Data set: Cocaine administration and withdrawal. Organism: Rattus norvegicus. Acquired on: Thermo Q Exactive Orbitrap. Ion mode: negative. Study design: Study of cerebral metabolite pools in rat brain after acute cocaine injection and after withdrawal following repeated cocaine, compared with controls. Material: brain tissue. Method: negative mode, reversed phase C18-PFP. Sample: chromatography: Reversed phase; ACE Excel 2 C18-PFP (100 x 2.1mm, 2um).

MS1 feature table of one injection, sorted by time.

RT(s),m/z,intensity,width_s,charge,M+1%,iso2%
355,612.8,5.9e3,5,-,-,-
355,189.1,5.8e3,12,-,-,-
355,603.9,5.5e3,6,-,-,-
355,392.5,3.7e4,5,-,-,-
355,367.4,3.7e4,4,-,-,-
355,368.4,2.1e4,3,-,-,-
355,596.3,1.9e4,2,-,-,-
355,519.5,1.4e4,10,-,-,-
355,382.4,1.1e4,5,-,-,-
355,918.3,9.9e3,5,-,-,-
355,448.5,8.9e3,9,-,-,-
355,945.0,8.3e3,6,-,-,-
355,734.6,8.1e3,7,-,-,-
355,598.4,5.9e3,4,-,-,-
355,586.7,5.7e3,3,-,-,-
355,155.1,5.3e3,15,-,-,-
356,377.1,2.8e4,2,-,-,-
356,595.3,1.2e4,8,-,-,-
356,903.6,1.1e4,3,-,-,-
356,473.4,1.1e4,3,-,-,-
356,772.0,1.0e4,9,-,-,-
356,421.3,1.0e4,4,-,-,-
356,793.6,9.5e3,5,-,-,-
356,720.6,9.3e3,2,1,50,-
356,985.3,8.8e3,6,-,-,-
356,711.5,7.2e3,4,-,-,-
356,632.7,3.6e4,8,-,-,-
356,909.0,9.8e3,3,-,-,-
356,165.0,7.7e3,5,-,-,-
356,937.5,7.5e3,5,-,-,-
356,594.6,6.4e3,5,-,-,-
356,498.8,6.3e3,8,-,-,-
357,662.7,3.5e4,20,-,-,-
357,556.1,3.3e4,2,1,21,-
357,570.1,2.8e4,2,-,-,-
357,761.7,2.3e4,9,-,-,-
357,851.6,1.6e4,13,-,-,-
357,954.5,1.6e4,6,-,-,-
357,389.1,1.2e4,2,-,-,-
357,715.6,1.1e4,3,-,-,-
357,934.7,1.1e4,3,-,-,-
357,905.5,1.0e4,13,-,-,-
357,577.8,8.6e3,6,-,-,-
357,429.2,8.3e3,5,-,-,-
357,615.5,7.6e3,5,-,-,-
357,373.6,7.1e3,4,-,-,-
357,487.3,7.0e3,3,-,-,-
357,494.9,6.5e3,4,-,-,-
357,499.8,5.8e3,1,-,-,-
357,956.2,3.9e4,7,-,-,-
357,902.4,3.0e4,16,-,-,-
357,569.7,2.9e4,3,-,-,-
357,341.2,1.9e4,2,1,25,-
357,555.8,1.8e4,4,-,-,-
357,978.0,1.8e4,6,-,-,-
357,955.2,1.7e4,5,-,-,-
357,556.5,1.5e4,3,1,47,-
357,774.7,1.3e4,10,-,-,-
357,241.3,1.3e4,4,-,-,-
357,360.5,1.3e4,4,-,-,-
357,934.2,1.1e4,4,-,-,-
357,523.4,9.2e3,7,-,-,-
357,574.6,9.0e3,9,-,-,-
357,512.5,8.9e3,4,-,-,-
357,969.8,8.4e3,3,-,-,-
357,920.3,8.1e3,8,-,-,-
357,374.3,7.1e3,7,-,-,-
357,251.1,7.0e3,9,-,-,-
357,998.1,6.7e3,4,-,-,-
357,813.8,6.1e3,5,-,-,-
357,309.3,3.9e4,3,1,30,-
357,901.7,3.6e4,3,-,-,-
357,732.5,2.4e4,5,1,43,-
357,475.5,1.9e4,11,-,-,-
357,444.3,1.7e4,3,-,-,-
357,971.5,1.6e4,5,-,-,-
357,623.4,1.5e4,3,-,-,-
357,991.9,1.5e4,9,1,86,-
357,731.5,1.4e4,7,-,-,-
357,339.3,1.2e4,6,-,-,-
357,671.0,1.1e4,5,-,-,-
357,85.0,1.1e4,18,-,-,-
357,982.9,1.0e4,4,-,-,-
357,679.4,8.3e3,2,-,-,-
357,932.9,7.4e3,3,-,-,-
357,654.4,6.5e3,5,-,-,-
357,922.2,5.6e3,5,-,-,-
357,336.4,5.6e3,3,-,-,-
357,825.0,5.4e3,4,-,-,-
358,900.1,2.2e4,2,-,-,-
358,634.8,1.9e4,6,-,-,-
358,892.3,1.4e4,5,1,75,-
358,624.1,1.3e4,4,-,-,-
358,991.4,1.2e4,4,-,-,-
358,869.3,1.1e4,7,-,-,-
358,989.8,1.0e4,6,-,-,-
358,983.4,9.2e3,6,-,-,-
358,613.2,9.1e3,6,-,-,-
358,547.4,7.8e3,5,-,-,-
358,938.4,7.6e3,4,-,-,-
